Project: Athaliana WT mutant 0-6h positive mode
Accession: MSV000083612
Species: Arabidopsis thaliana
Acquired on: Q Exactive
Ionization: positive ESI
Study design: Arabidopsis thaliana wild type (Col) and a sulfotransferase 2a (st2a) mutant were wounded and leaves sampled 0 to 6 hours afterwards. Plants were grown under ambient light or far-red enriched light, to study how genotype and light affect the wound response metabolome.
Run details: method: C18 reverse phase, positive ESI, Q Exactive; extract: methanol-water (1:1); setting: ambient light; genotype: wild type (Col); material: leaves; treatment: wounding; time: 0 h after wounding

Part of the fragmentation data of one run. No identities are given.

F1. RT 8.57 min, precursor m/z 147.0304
strong (>30%): 124.015 123.964 64.928
medium (5-30%): 147.031 142.025 97.008 78.998 60.987
weak (<5%): 122.020 99.004 56.058

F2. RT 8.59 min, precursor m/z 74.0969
strong (>30%): 74.097
medium (5-30%): 56.050
weak (<5%): 57.070 57.034

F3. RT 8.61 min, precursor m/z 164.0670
strong (>30%): 118.035 100.025
medium (5-30%): 141.051 136.045 123.040 82.014
weak (<5%): 140.030

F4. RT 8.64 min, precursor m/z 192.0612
strong (>30%): 128.019 100.025 86.993 69.070
medium (5-30%): 151.035 146.030 128.053 118.035 110.009 105.004 82.014 71.991 68.983 68.953

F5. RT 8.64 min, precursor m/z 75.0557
strong (>30%): 75.056 58.029
medium (5-30%): 57.045

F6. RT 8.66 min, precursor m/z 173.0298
strong (>30%): 150.014 122.019 99.004
medium (5-30%): 173.030 145.035 132.004 104.009 97.008 80.993 78.998 60.987
weak (<5%): 90.904

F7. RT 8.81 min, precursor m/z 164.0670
strong (>30%): 118.035 100.025
medium (5-30%): 141.051 136.045 123.040 82.014

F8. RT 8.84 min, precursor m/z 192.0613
strong (>30%): 128.019 105.004 100.025
medium (5-30%): 169.035 151.035 146.030 118.035 110.009 86.993 82.014 68.983 68.953
weak (<5%): 123.041 118.984

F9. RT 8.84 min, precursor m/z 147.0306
strong (>30%): 124.015
medium (5-30%): 147.031 142.025 123.964 122.019 97.008 78.998 64.928 60.987

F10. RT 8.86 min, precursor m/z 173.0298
strong (>30%): 150.014 122.019 99.004
medium (5-30%): 173.030 145.035 132.004 104.009 97.008 80.993 78.998 60.987
weak (<5%): 90.904

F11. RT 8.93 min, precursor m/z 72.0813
strong (>30%): 72.081 55.055
medium (5-30%): 57.058

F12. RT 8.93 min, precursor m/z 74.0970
strong (>30%): 74.097
medium (5-30%): 57.034 56.050
weak (<5%): 57.071

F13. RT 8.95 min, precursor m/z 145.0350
strong (>30%): 122.019
medium (5-30%): 145.035 121.966 97.008 78.998 75.027 62.930 60.987
weak (<5%): 104.009 93.037

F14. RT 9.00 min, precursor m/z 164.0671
strong (>30%): 118.035 100.025
medium (5-30%): 141.051 136.045 123.040 82.014
weak (<5%): 140.030

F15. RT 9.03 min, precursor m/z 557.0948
strong (>30%): 300.094 116.986 98.976 56.965
medium (5-30%): 341.120 332.962 318.104 158.996 140.002 134.996
weak (<5%): 314.951 242.088 177.007 84.960

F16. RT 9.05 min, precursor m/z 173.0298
strong (>30%): 150.014 122.019 99.004
medium (5-30%): 173.030 145.035 132.004 104.009 97.008 80.993 78.998 60.987

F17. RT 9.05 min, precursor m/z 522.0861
strong (>30%): 142.938
medium (5-30%): 280.078 241.011 104.993
weak (<5%): 522.086 422.124 336.963 304.991 278.082 273.000 205.028 165.013 147.023 69.070

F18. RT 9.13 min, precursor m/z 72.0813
strong (>30%): 72.081 55.055
medium (5-30%): 57.058
weak (<5%): 53.039

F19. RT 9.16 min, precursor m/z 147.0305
strong (>30%): 124.015
medium (5-30%): 147.031 142.025 123.964 122.019 97.008 78.998 64.928 60.987
weak (<5%): 56.058 55.055

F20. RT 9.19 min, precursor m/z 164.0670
strong (>30%): 118.035 100.025
medium (5-30%): 141.051 123.040 82.014
weak (<5%): 140.030 136.046

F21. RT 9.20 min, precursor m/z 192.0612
strong (>30%): 128.019 105.004 100.025
medium (5-30%): 169.035 151.035 146.030 118.035 110.009 86.993 82.014 68.983 68.953

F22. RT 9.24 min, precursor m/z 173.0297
strong (>30%): 150.014 122.019 99.004
medium (5-30%): 173.030 145.035 132.004 131.086 104.009 97.008 80.993 78.998 60.987

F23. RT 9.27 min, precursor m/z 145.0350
strong (>30%): 122.019 121.966
medium (5-30%): 145.035 97.008 93.037 78.998 62.930 60.987
weak (<5%): 104.009 99.004 75.027

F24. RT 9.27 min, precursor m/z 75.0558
strong (>30%): 75.056 58.029
medium (5-30%): 57.045

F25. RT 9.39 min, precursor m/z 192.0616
strong (>30%): 128.019 105.004 100.025 86.993
medium (5-30%): 169.035 151.035 146.030 123.040 118.035 110.009 82.014 68.983 68.953
weak (<5%): 123.014

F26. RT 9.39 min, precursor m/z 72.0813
strong (>30%): 72.081 55.055
medium (5-30%): 57.058
weak (<5%): 56.050

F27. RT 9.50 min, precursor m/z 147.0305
strong (>30%): 124.015 123.964 64.928
medium (5-30%): 147.031 142.025 122.019 97.008 78.998 60.987
weak (<5%): 99.004 55.055

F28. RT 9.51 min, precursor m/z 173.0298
strong (>30%): 150.014 122.019 99.004
medium (5-30%): 173.030 145.035 132.004 104.009 97.008 80.993 78.998 60.987
weak (<5%): 90.904

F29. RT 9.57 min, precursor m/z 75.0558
strong (>30%): 75.056 58.029
medium (5-30%): 57.045

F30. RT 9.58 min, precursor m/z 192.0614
strong (>30%): 128.019 105.004 100.025 86.993
medium (5-30%): 151.035 146.030 118.035 110.009 82.014 68.983 68.953
weak (<5%): 123.964 123.040 123.014

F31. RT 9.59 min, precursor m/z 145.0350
strong (>30%): 122.019 121.966
medium (5-30%): 145.035 97.008 93.037 78.998 62.930 60.987
weak (<5%): 104.009 99.004 75.027

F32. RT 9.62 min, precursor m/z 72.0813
strong (>30%): 72.081 55.055
medium (5-30%): 57.058

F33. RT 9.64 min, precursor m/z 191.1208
strong (>30%): 168.025 140.030
medium (5-30%): 176.058 169.035 167.977 163.046 150.055 150.014 139.982 138.034 122.019 116.966 108.904 80.946

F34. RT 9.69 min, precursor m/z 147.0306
strong (>30%): 124.015
medium (5-30%): 147.031 142.025 123.964 122.019 97.008 78.998 64.928 60.987
weak (<5%): 99.004

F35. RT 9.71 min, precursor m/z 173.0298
strong (>30%): 150.014 122.019 99.004
medium (5-30%): 173.030 145.035 132.004 104.009 97.008 80.993 78.998 60.987
weak (<5%): 90.904

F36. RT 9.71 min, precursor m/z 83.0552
strong (>30%): 56.050
medium (5-30%): 67.030 57.053
weak (<5%): 77.076

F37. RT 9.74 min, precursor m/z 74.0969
strong (>30%): 74.097
medium (5-30%): 56.050
weak (<5%): 65.067 57.071 57.034

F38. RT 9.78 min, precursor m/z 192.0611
strong (>30%): 128.019 105.004 100.025 86.993
medium (5-30%): 151.035 146.030 123.040 118.035 110.009 82.014 68.983 68.953
weak (<5%): 169.035 123.965

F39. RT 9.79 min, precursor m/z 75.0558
strong (>30%): 75.056 58.029
medium (5-30%): 57.045

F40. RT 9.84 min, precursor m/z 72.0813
strong (>30%): 72.081 55.055
medium (5-30%): 57.058
weak (<5%): 55.018 53.039

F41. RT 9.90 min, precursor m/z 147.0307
strong (>30%): 124.015 123.964
medium (5-30%): 147.031 142.025 122.019 97.008 78.998 64.928 60.987
weak (<5%): 99.004

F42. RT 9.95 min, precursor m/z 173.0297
strong (>30%): 150.014 122.019 99.004
medium (5-30%): 173.030 145.035 132.004 104.009 97.008 80.993 78.998 60.987
weak (<5%): 90.904

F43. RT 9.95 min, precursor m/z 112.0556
strong (>30%): 100.025 89.040 89.002 80.035 70.066
medium (5-30%): 98.008 84.056 82.014 79.997 59.931 58.962
weak (<5%): 84.081 70.041 70.029

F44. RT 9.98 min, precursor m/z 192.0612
strong (>30%): 128.019 105.004 100.025
medium (5-30%): 169.034 151.035 146.030 123.014 118.035 110.009 86.993 82.014 68.983 68.953
weak (<5%): 68.943

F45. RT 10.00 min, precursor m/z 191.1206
strong (>30%): 168.025 140.030
medium (5-30%): 169.035 167.977 167.055 163.046 150.014 149.082 139.982 138.034 122.019 116.966 108.904 59.050

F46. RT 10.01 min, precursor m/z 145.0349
strong (>30%): 122.019 121.966 62.930
medium (5-30%): 145.035 97.008 93.037 78.998 60.987
weak (<5%): 99.004 75.027

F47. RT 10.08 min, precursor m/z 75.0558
strong (>30%): 75.056 58.029
medium (5-30%): 57.045

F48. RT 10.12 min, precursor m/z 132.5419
strong (>30%): 117.960 89.013 89.002
medium (5-30%): 118.968 112.018 105.070 98.019 98.008 88.022 56.966
weak (<5%): 118.045 81.888 79.997 50.009

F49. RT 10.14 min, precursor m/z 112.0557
strong (>30%): 100.025 89.040 89.002 80.035 70.066
medium (5-30%): 112.059 98.008 79.997 70.041
weak (<5%): 99.041 84.056 82.014 60.045 56.965

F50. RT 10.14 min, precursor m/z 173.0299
strong (>30%): 150.014 122.019 99.004
medium (5-30%): 173.030 145.035 132.004 104.009 97.008 80.993 78.998 60.987
weak (<5%): 90.904

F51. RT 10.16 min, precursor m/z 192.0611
strong (>30%): 128.019 105.004 100.025 86.993
medium (5-30%): 169.035 151.035 146.030 123.041 118.035 110.009 82.014 68.983 68.953 59.050

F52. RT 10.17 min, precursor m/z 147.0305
strong (>30%): 124.015 123.964 64.928
medium (5-30%): 147.031 142.025 122.019 97.008 78.998 60.987
weak (<5%): 105.954 99.004 56.058

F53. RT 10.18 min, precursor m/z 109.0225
strong (>30%): 86.007 77.002
medium (5-30%): 89.009 74.998 71.941 70.942 67.055
weak (<5%): 109.022 106.963 94.042 88.953 81.070 65.993

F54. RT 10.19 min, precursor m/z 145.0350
strong (>30%): 122.019 121.966 62.930
medium (5-30%): 145.035 97.008 78.998 75.027 60.987
weak (<5%): 104.009 103.956 99.004 93.037

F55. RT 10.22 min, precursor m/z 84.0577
strong (>30%): 84.056
medium (5-30%): 56.050
weak (<5%): 67.030

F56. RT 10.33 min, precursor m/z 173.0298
strong (>30%): 150.014 122.019 99.004
medium (5-30%): 173.030 145.035 132.004 104.009 97.008 80.993 78.998 60.987
weak (<5%): 90.904

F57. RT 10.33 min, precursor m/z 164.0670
strong (>30%): 118.035 100.025
medium (5-30%): 141.051 136.045 123.040 82.014
weak (<5%): 140.030

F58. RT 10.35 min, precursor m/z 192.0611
strong (>30%): 128.019 105.004 100.025 86.993
medium (5-30%): 169.034 151.035 146.030 123.040 118.035 110.009 82.014 68.983 68.953 68.943

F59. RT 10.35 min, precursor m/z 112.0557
strong (>30%): 100.025 89.040 89.002 80.035 70.066
medium (5-30%): 112.059 98.008 82.014 79.997 59.931
weak (<5%): 104.952 99.041 71.061 70.041

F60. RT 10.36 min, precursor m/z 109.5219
strong (>30%): 87.005 77.999
medium (5-30%): 90.948 72.938
weak (<5%): 74.998
